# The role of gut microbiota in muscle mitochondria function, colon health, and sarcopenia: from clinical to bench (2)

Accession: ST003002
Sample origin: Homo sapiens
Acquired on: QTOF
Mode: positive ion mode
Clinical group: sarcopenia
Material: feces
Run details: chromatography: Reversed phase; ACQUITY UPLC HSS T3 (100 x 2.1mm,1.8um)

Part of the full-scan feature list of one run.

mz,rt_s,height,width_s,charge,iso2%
406.295,467,1.0e3,3,-,-
335.219,467,8.5e2,20,-,-
288.290,467,3.9e2,19,-,-
392.280,467,3.8e2,14,-,-
431.317,467,3.8e2,3,-,-
428.300,467,3.7e2,3,-,-
519.329,467,3.7e2,4,-,-
335.258,468,4.3e2,7,-,-
313.238,468,3.7e2,3,-,-
284.295,468,3.9e2,5,-,-
330.264,468,3.5e2,3,-,-
365.352,469,8.7e2,4,-,-
328.284,470,5.9e2,4,-,-
346.258,470,4.6e2,26,-,-
716.303,470,4.4e2,5,-,-
446.326,471,4.0e2,4,-,-
322.274,471,1.2e3,3,-,-
375.250,471,9.8e2,8,-,-
362.266,471,8.4e2,3,-,-
321.279,471,7.6e2,4,-,-
82.998,471,3.1e2,6,-,-
379.282,472,1.5e3,4,1,-
315.232,472,4.3e2,11,-,-
81.070,472,3.4e2,8,-,-
433.254,472,1.3e3,4,1,-
393.261,472,3.2e2,4,-,-
338.269,473,4.3e2,3,-,-
360.249,473,4.4e2,4,-,-
281.247,474,1.2e3,21,-,-
338.967,474,7.3e2,19,-,-
333.242,474,4.5e2,6,-,-
422.326,474,1.1e3,9,1,-
517.385,474,5.1e2,4,-,-
309.204,474,4.7e2,21,-,-
307.189,474,2.5e2,3,-,-
396.310,475,1.4e3,8,1,-
101.950,475,1.3e3,60,-,-
311.221,475,5.8e2,29,-,-
526.430,475,2.5e2,5,-,-
209.154,476,1.5e3,3,-,-
437.285,476,5.9e2,5,-,-
211.133,476,3.2e2,5,-,-
449.250,476,1.4e3,6,1,-
317.248,476,1.2e3,7,1,-
142.976,476,6.4e2,23,-,-
119.085,477,8.0e2,4,-,-
262.981,477,7.1e2,17,-,-
332.279,477,4.3e2,19,-,-
453.167,477,8.3e2,3,-,-
444.297,477,4.2e2,7,-,-
342.301,477,4.0e2,2,-,-
511.338,478,2.3e2,4,-,-
157.018,478,8.5e2,35,-,-
163.133,478,5.9e2,34,-,-
394.299,478,3.3e2,4,-,-
229.140,479,2.7e2,7,-,-
451.248,479,5.6e2,6,-,-
89.060,479,3.0e2,15,-,-
442.352,480,1.6e3,5,1,-
124.024,480,8.3e2,35,-,-
462.258,480,6.1e2,5,-,-
195.138,480,5.4e2,3,-,-
453.281,480,5.1e2,3,-,-
80.948,481,3.3e2,10,-,-
180.978,482,1.5e3,27,-,-
104.993,482,7.2e2,16,-,-
207.158,482,2.4e2,2,-,-
431.240,482,4.6e2,4,-,-
546.324,483,4.9e2,10,-,-
158.997,483,4.4e2,59,-,-
321.240,483,7.3e2,19,-,-
240.987,483,3.9e2,16,-,-
433.331,484,6.4e2,3,-,-
107.967,484,4.7e2,23,-,-
339.253,484,4.5e2,5,-,-
373.235,484,3.9e2,6,-,-
446.311,485,1.4e3,3,-,-
119.085,485,5.4e2,6,-,-
570.456,485,2.3e2,4,-,-
301.253,486,1.4e3,5,-,-
312.158,486,4.7e2,4,-,-
453.167,486,4.1e2,2,-,-
349.199,486,5.4e2,19,-,-
355.284,486,4.2e2,6,-,-
375.289,487,1.5e3,3,1,-
339.268,487,9.8e2,2,-,-
459.345,487,5.9e2,4,-,-
409.342,487,9.4e2,3,-,-
823.539,487,7.1e2,2,1,-
277.180,487,5.9e2,3,-,-
511.339,487,5.5e2,4,-,-
547.359,487,4.2e2,3,-,-
892.549,488,1.1e3,4,1,-
865.529,488,5.3e2,2,-,-
519.328,488,3.0e2,2,-,-
462.259,488,7.8e2,3,-,-
316.321,488,4.4e2,5,-,-
332.280,488,3.2e2,9,-,-
422.326,489,1.5e3,5,1,-
517.349,489,4.9e2,8,-,-
81.070,489,4.1e2,28,-,-
466.352,489,3.4e2,2,-,-
591.317,489,4.4e2,16,-,-
317.247,490,1.1e3,4,-,-
395.277,490,8.2e2,4,-,-
277.252,490,5.2e2,2,-,-
235.169,490,9.6e2,4,-,-
195.138,490,6.2e2,14,-,-
324.289,490,6.2e2,3,-,-
364.281,491,8.9e2,3,-,-
714.304,491,8.3e2,3,-,-
431.319,491,6.2e2,14,-,-
309.205,491,4.0e2,6,-,-
526.430,491,2.6e2,3,-,-
342.300,491,9.0e2,3,-,-
338.967,491,4.9e2,6,-,-
351.214,491,4.4e2,7,-,-
391.245,491,2.9e2,6,-,-
701.370,492,6.6e2,3,-,-
104.993,492,7.9e2,7,-,-
262.981,492,6.1e2,7,-,-
89.060,492,3.0e2,4,-,-
180.978,493,1.3e3,7,-,-
339.250,493,5.6e2,3,-,-
80.948,493,3.0e2,3,-,-
240.987,493,2.9e2,3,-,-
387.330,493,2.5e2,3,-,-
256.964,493,1.2e3,8,-,-
157.974,493,5.1e2,8,-,-
319.224,494,1.1e3,8,-,-
158.997,494,3.7e2,6,-,-
291.193,494,3.6e2,8,-,-
467.240,494,8.3e2,5,-,-
163.133,494,5.2e2,9,-,-
107.967,494,4.6e2,7,-,-
431.241,495,1.4e3,2,1,-
393.261,495,1.0e3,7,-,-
233.154,495,4.9e2,3,-,-
211.133,495,4.8e2,3,-,-
353.268,495,8.8e2,3,-,-
331.226,495,6.9e2,3,-,-
298.246,495,3.2e2,7,-,-
418.389,496,8.4e2,5,-,-
377.266,496,7.8e2,3,-,-
355.284,496,3.9e2,2,-,-
473.240,497,8.6e2,4,-,-
491.265,497,3.2e2,2,-,-
375.289,497,6.5e2,4,-,-
490.246,497,3.4e2,2,-,-
410.326,498,1.1e3,4,1,-
929.479,498,7.8e2,2,1,-
339.268,498,7.1e2,3,-,-
516.233,498,5.3e2,3,-,-
330.300,498,4.4e2,3,-,-
475.237,498,3.2e2,2,-,-
489.213,498,3.2e2,3,-,-
330.264,499,5.6e2,2,-,-
805.556,500,8.7e2,2,-,-
340.283,500,7.9e2,3,-,-
362.265,500,7.5e2,3,-,-
95.085,500,6.4e2,4,-,-
286.310,500,5.6e2,9,-,-
408.310,500,1.3e3,3,-,-
413.266,500,1.3e3,3,-,-
281.247,500,1.2e3,23,-,-
677.371,500,8.3e2,2,-,-
429.238,500,4.5e2,2,-,-
477.312,501,6.3e2,3,-,-
448.342,501,4.7e2,6,-,-
476.304,501,1.1e3,3,-,-
897.674,501,8.8e2,2,-,-
898.679,501,8.1e2,2,-,-
331.227,501,4.7e2,3,-,-
442.352,501,3.0e2,2,-,-
317.248,502,1.6e3,5,1,-
312.159,502,5.2e2,3,-,-
473.342,502,5.0e2,7,-,-
482.314,502,3.1e2,3,-,-
520.338,502,6.2e2,3,-,-
377.266,502,5.2e2,4,-,-
311.222,502,3.9e2,24,-,-
333.242,503,8.0e2,5,-,-
251.200,503,3.7e2,9,-,-
473.334,504,4.7e2,4,-,-
415.320,504,4.2e2,2,-,-
443.350,504,2.8e2,5,-,-
428.300,504,5.2e2,4,-,-
433.255,505,1.2e3,6,1,-
415.211,505,4.1e2,5,-,-
459.346,505,3.3e2,4,-,-
451.266,505,1.1e3,4,-,-
338.967,505,4.4e2,15,-,-
340.285,506,1.5e3,4,-,-
322.273,506,7.1e2,2,-,-
517.348,506,4.7e2,34,-,-
298.246,506,4.2e2,22,-,-
450.357,506,3.8e2,3,-,-
302.305,506,3.6e2,8,-,-
328.248,506,3.3e2,8,-,-
309.204,506,2.7e2,6,-,-
